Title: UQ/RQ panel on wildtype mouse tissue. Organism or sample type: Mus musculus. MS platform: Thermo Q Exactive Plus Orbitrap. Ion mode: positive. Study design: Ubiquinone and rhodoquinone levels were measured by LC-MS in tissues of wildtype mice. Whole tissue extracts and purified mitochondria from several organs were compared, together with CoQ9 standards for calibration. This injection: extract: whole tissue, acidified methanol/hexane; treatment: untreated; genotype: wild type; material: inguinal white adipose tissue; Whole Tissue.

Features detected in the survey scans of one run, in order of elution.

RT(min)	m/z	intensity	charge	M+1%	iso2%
9.74	816.7	1.8e4	-	-	-
9.74	871.7	1.6e4	-	-	-
9.74	685.4	1.6e4	-	-	-
9.74	846.6	1.5e4	-	-	-
9.74	611.8	1.3e4	-	-	-
9.74	937.7	1.1e4	-	-	-
9.74	688.7	1.1e4	-	-	-
9.74	922.7	1.1e4	-	-	-
9.74	928.8	1.1e4	-	-	-
9.74	661.8	8.7e3	-	-	-
9.74	663.4	2.4e4	-	-	-
9.74	761.6	1.8e4	-	-	-
9.74	853.7	1.2e4	-	-	-
9.75	605.6	3.8e4	-	-	-
9.75	601.5	4.1e4	1	36	-
9.75	625.4	2.4e4	1	29	-
9.75	604.5	2.0e4	-	-	-
9.75	900.7	9.1e3	-	-	-
9.75	620.4	1.3e4	-	-	-
9.75	815.7	1.3e4	-	-	-
9.76	601.6	3.0e4	-	-	-
9.76	806.6	9.5e3	1	64	-
9.76	603.5	4.7e4	-	-	-
9.76	701.4	1.8e4	-	-	-
9.76	776.6	1.5e4	-	-	-
9.76	744.6	1.5e4	-	-	-
9.76	818.6	1.4e4	-	-	-
9.76	729.5	1.2e4	-	-	-
9.77	786.6	2.2e4	1	54	-
9.77	732.6	9.0e3	-	-	-
9.77	813.7	1.0e4	-	-	-
9.77	703.5	1.3e4	-	-	-
9.77	752.6	1.1e4	-	-	-
9.78	735.6	1.1e4	-	-	-
9.78	760.6	4.3e4	1	53	-
9.79	836.5	2.9e4	-	-	-
9.79	815.7	1.3e4	1	71	-
9.79	675.5	9.6e3	-	-	-
9.79	628.5	1.2e4	-	-	-
9.79	749.5	1.0e4	-	-	-
9.80	791.6	3.5e4	-	-	-
9.80	606.6	2.2e4	-	-	-
9.80	840.6	1.7e4	-	-	-
9.80	846.6	1.1e4	-	-	-
9.80	788.6	1.7e4	-	-	-
9.81	627.5	2.7e4	-	-	-
9.81	610.2	9.1e3	-	-	-
9.81	605.5	4.2e4	-	-	-
9.81	758.6	8.8e3	-	-	-
9.82	815.7	1.5e4	-	-	-
9.82	703.5	1.1e4	-	-	-
9.82	788.6	1.8e4	-	-	-
9.82	601.5	1.6e4	-	-	-
9.82	604.5	1.3e4	-	-	-
9.82	846.6	9.2e3	-	-	-
9.84	844.6	1.0e4	1	55	-
9.85	818.6	1.2e4	-	-	-
9.85	604.5	9.3e3	-	-	-
9.85	605.5	3.6e4	-	-	-
9.86	606.5	1.3e4	-	-	-
9.87	760.6	3.1e4	-	-	-
9.87	818.6	9.8e3	-	-	-
9.88	872.7	9.5e3	-	-	-
9.88	603.5	2.4e4	-	-	-
9.89	846.6	1.0e4	-	-	-
9.90	604.5	1.2e4	-	-	-
9.90	818.6	1.1e4	-	-	-
9.91	605.6	3.2e4	-	-	-
9.92	603.5	2.2e4	-	-	-
9.92	815.7	1.2e4	1	56	-
9.92	605.5	3.1e4	-	-	-
9.93	603.5	2.6e4	-	-	-
9.94	605.5	3.1e4	-	-	-
9.94	601.5	1.5e4	-	-	-
9.95	610.2	1.6e4	-	-	-
9.95	605.5	2.8e4	-	-	-
9.95	628.5	1.2e4	-	-	-
9.95	872.7	9.2e3	-	-	-
9.96	629.5	1.0e4	-	-	-
9.96	818.6	9.8e3	-	-	-
9.97	606.6	1.2e4	1	34	27
9.97	836.5	1.5e4	-	-	-
9.98	605.6	2.9e4	-	-	-
9.99	663.5	2.0e4	-	-	-
9.99	605.6	3.2e4	-	-	-
10.00	603.5	1.8e4	-	-	-
10.00	611.2	9.3e3	-	-	-
10.01	771.5	9.7e3	-	-	-
10.02	909.5	1.1e4	-	-	-
10.02	664.5	1.5e4	-	-	-
10.02	624.9	9.9e3	-	-	-
10.02	812.5	1.7e4	-	-	-
10.02	614.8	9.9e3	1	35	-
10.03	634.9	1.1e4	-	-	-
10.03	644.8	1.1e4	-	-	-
10.03	624.9	1.5e4	-	-	-
10.04	603.5	1.9e4	-	-	-
10.05	605.5	2.1e4	-	-	-
10.06	620.4	1.1e4	-	-	-
10.07	610.2	1.8e4	-	-	-
10.08	605.5	2.5e4	-	-	-
10.09	603.5	1.8e4	-	-	-
10.11	720.6	1.2e4	-	-	-
10.11	735.6	1.0e4	-	-	-
10.11	603.5	2.0e4	-	-	-
10.12	761.6	1.6e4	-	-	-
10.12	604.5	1.0e4	-	-	-
10.12	605.5	2.7e4	-	-	-
10.13	606.6	1.3e4	-	-	-
10.15	872.7	8.9e3	-	-	-
10.15	684.2	1.8e4	-	-	-
10.18	605.5	2.7e4	-	-	-
10.18	760.6	2.9e4	-	-	-
10.18	604.5	8.8e3	-	-	-
10.19	788.6	1.7e4	-	-	-
10.19	605.5	2.7e4	-	-	-
10.20	605.5	2.8e4	-	-	-
10.20	836.5	1.3e4	-	-	-
10.20	872.7	9.2e3	-	-	-
10.22	606.6	1.3e4	-	-	-
10.22	760.6	2.9e4	-	-	-
10.22	815.7	1.4e4	1	46	-
10.22	612.2	1.1e4	-	-	-
10.23	603.5	2.3e4	-	-	-
10.23	818.6	1.2e4	-	-	-
10.25	752.5	9.4e3	-	-	-
10.25	605.5	2.8e4	-	-	-
10.25	761.6	1.5e4	-	-	-
10.25	686.2	1.0e4	-	-	-
10.26	760.6	2.8e4	-	-	-
10.27	604.5	9.4e3	-	-	-
10.28	836.5	1.3e4	-	-	-
10.28	844.6	1.0e4	1	52	-
10.28	765.5	2.1e4	-	-	-
10.29	610.2	2.2e4	-	-	-
10.29	818.6	1.1e4	-	-	-
10.29	605.5	2.7e4	-	-	-
10.30	611.2	1.4e4	-	-	-
10.30	760.6	3.1e4	-	-	-
10.30	612.2	1.1e4	-	-	-
10.31	764.5	3.9e4	-	-	-
10.31	761.6	1.4e4	-	-	-
10.32	603.5	2.1e4	-	-	-
10.32	611.2	1.1e4	-	-	-
10.32	684.2	1.9e4	-	-	-
10.33	836.5	1.3e4	-	-	-
10.34	610.2	1.6e4	-	-	-
10.34	605.5	2.5e4	-	-	-
10.35	610.2	1.6e4	-	-	-
10.36	761.6	1.4e4	-	-	-
10.36	612.2	9.4e3	-	-	-
10.36	620.4	1.4e4	-	-	-
10.37	605.5	2.5e4	-	-	-
10.37	836.5	1.2e4	-	-	-
10.37	644.5	9.2e3	-	-	-
10.37	611.2	1.2e4	-	-	-
10.37	603.5	2.0e4	-	-	-
10.38	764.5	3.8e4	-	-	-
10.39	611.2	1.0e4	-	-	-
10.39	612.2	9.8e3	-	-	-
10.39	604.5	9.1e3	-	-	-
10.40	610.2	1.7e4	-	-	-
10.40	788.6	1.7e4	-	-	-
10.40	760.6	3.2e4	-	-	-
10.42	603.5	2.0e4	-	-	-
10.43	815.7	1.4e4	-	-	-
10.45	605.5	2.5e4	-	-	-
10.45	610.2	1.7e4	-	-	-
10.45	611.2	1.3e4	-	-	-
10.46	610.2	1.8e4	-	-	-
10.47	605.5	2.6e4	-	-	-
10.48	836.5	1.4e4	-	-	-
10.48	872.7	1.0e4	-	-	-
10.49	846.6	1.1e4	-	-	-
10.49	663.5	3.3e4	-	-	-
10.49	605.5	2.5e4	-	-	-
10.49	603.5	2.2e4	1	34	-
10.50	815.7	1.2e4	-	-	-
10.51	610.2	2.0e4	-	-	-
10.52	605.5	2.3e4	-	-	-
10.52	603.5	1.9e4	-	-	-
10.53	605.5	2.1e4	-	-	-
10.53	815.7	1.2e4	1	56	-
10.54	606.6	1.1e4	-	-	-
10.54	612.2	8.9e3	-	-	-
10.55	605.5	2.2e4	-	-	-
10.55	603.5	1.7e4	-	-	-
10.55	610.2	1.9e4	-	-	-
10.56	603.5	1.9e4	-	-	-
10.57	605.5	2.5e4	-	-	-
10.58	610.2	1.6e4	-	-	-
10.58	663.5	3.3e4	-	-	-
10.58	815.7	1.1e4	-	-	-
10.59	605.5	2.3e4	-	-	-
10.59	603.5	2.3e4	1	49	-
10.59	601.5	1.8e4	1	40	-
10.60	612.2	9.5e3	-	-	-
10.60	620.4	1.4e4	-	-	-
10.60	815.7	1.3e4	1	46	-
10.60	684.2	2.1e4	-	-	-
10.61	788.6	1.7e4	-	-	-
10.62	610.2	2.0e4	-	-	-
10.63	605.5	2.2e4	-	-	-
10.64	603.5	1.8e4	-	-	-
10.65	788.6	1.6e4	-	-	-
10.66	605.5	2.0e4	1	55	-
10.66	627.5	1.7e4	-	-	-
10.67	605.5	2.0e4	-	-	-
10.67	788.6	1.7e4	-	-	-
10.68	612.2	1.0e4	-	-	-
10.69	605.5	2.4e4	-	-	-
10.70	836.5	1.1e4	-	-	-
10.71	815.7	1.3e4	-	-	-
10.71	605.5	2.1e4	-	-	-
10.73	627.5	1.7e4	-	-	-
10.74	605.5	2.0e4	-	-	-
10.76	606.6	1.1e4	-	-	-
10.77	605.5	1.9e4	-	-	-
10.78	833.2	9.4e3	-	-	-
10.78	663.5	3.3e4	-	-	-
10.78	605.5	2.0e4	-	-	-
10.79	741.5	9.9e3	-	-	-
10.79	605.5	2.1e4	-	-	-
10.79	815.7	1.4e4	-	-	-
10.81	760.6	3.2e4	1	46	-
10.81	604.5	8.9e3	-	-	-
10.81	663.5	3.8e4	1	68	-
10.82	740.5	1.7e4	-	-	-
10.83	603.5	1.4e4	1	48	-
10.87	605.5	2.1e4	-	-	-
10.87	818.6	1.1e4	-	-	-
10.87	760.6	2.4e4	-	-	-
10.88	603.5	1.8e4	1	44	-
10.89	605.5	2.2e4	1	44	-
10.89	815.7	1.2e4	-	-	-
10.89	611.2	8.9e3	-	-	-
10.90	815.7	1.3e4	1	41	-
10.92	605.5	1.9e4	-	-	-
10.97	815.7	1.0e4	1	56	-
10.99	760.6	2.6e4	-	-	-
10.99	603.5	1.7e4	1	39	-
11.00	605.5	1.9e4	-	-	-
11.00	815.7	1.0e4	-	-	-
11.01	815.7	9.0e3	-	-	-
11.02	815.7	1.0e4	1	39	-
11.03	605.5	1.9e4	1	51	-
11.05	815.7	1.1e4	-	-	-
11.07	605.5	1.9e4	-	-	-
11.08	605.5	1.9e4	-	-	-
11.08	760.6	2.4e4	1	61	-
11.08	815.7	1.3e4	-	-	-
11.09	606.6	9.9e3	-	-	-
11.11	836.5	1.3e4	-	-	-
11.12	605.5	2.0e4	-	-	-
11.14	815.7	1.1e4	-	-	-
11.14	815.7	1.2e4	-	-	-
11.15	603.5	1.6e4	1	42	14
11.16	605.5	2.0e4	-	-	-
11.16	628.5	9.8e3	-	-	-
11.17	605.5	2.0e4	-	-	-
11.18	605.5	2.1e4	-	-	-
11.18	603.5	1.4e4	-	-	-
11.18	760.6	2.7e4	-	-	-
11.20	815.7	1.3e4	-	-	-
11.20	603.5	1.3e4	-	-	-
11.21	788.6	1.7e4	-	-	-
11.22	761.6	1.1e4	-	-	-
11.23	665.5	1.0e4	-	-	-
11.23	760.6	2.7e4	-	-	-
11.24	815.7	1.1e4	-	-	-
11.24	603.5	1.7e4	1	37	-
11.24	601.5	1.2e4	1	47	-
11.25	749.5	2.7e4	-	-	-
11.26	836.5	1.1e4	-	-	-
11.28	605.5	1.7e4	-	-	-
11.29	815.7	1.2e4	-	-	-
11.29	603.5	1.6e4	1	42	-
11.30	605.5	2.0e4	-	-	-
11.31	761.6	1.4e4	-	-	-
11.33	836.5	1.2e4	-	-	-
11.34	605.5	2.0e4	-	-	-
11.35	605.5	2.0e4	-	-	-
11.36	665.5	1.0e4	-	-	-
11.36	603.5	1.8e4	1	45	-
11.37	603.5	1.8e4	-	-	-
11.38	815.7	1.2e4	-	-	-
11.38	605.5	1.9e4	-	-	-
11.39	836.5	1.2e4	-	-	-
11.40	606.6	8.9e3	-	-	-
11.40	603.5	1.3e4	-	-	-
11.41	603.5	1.4e4	-	-	-
11.41	605.5	1.9e4	-	-	-
11.41	836.5	1.2e4	-	-	-
11.42	815.7	1.3e4	1	67	-
11.44	605.5	1.7e4	-	-	-
11.45	603.5	1.7e4	-	-	-
11.45	761.6	1.2e4	-	-	-
11.45	605.5	2.2e4	-	-	-
11.46	815.7	1.6e4	-	-	-
11.47	603.5	1.4e4	-	-	-
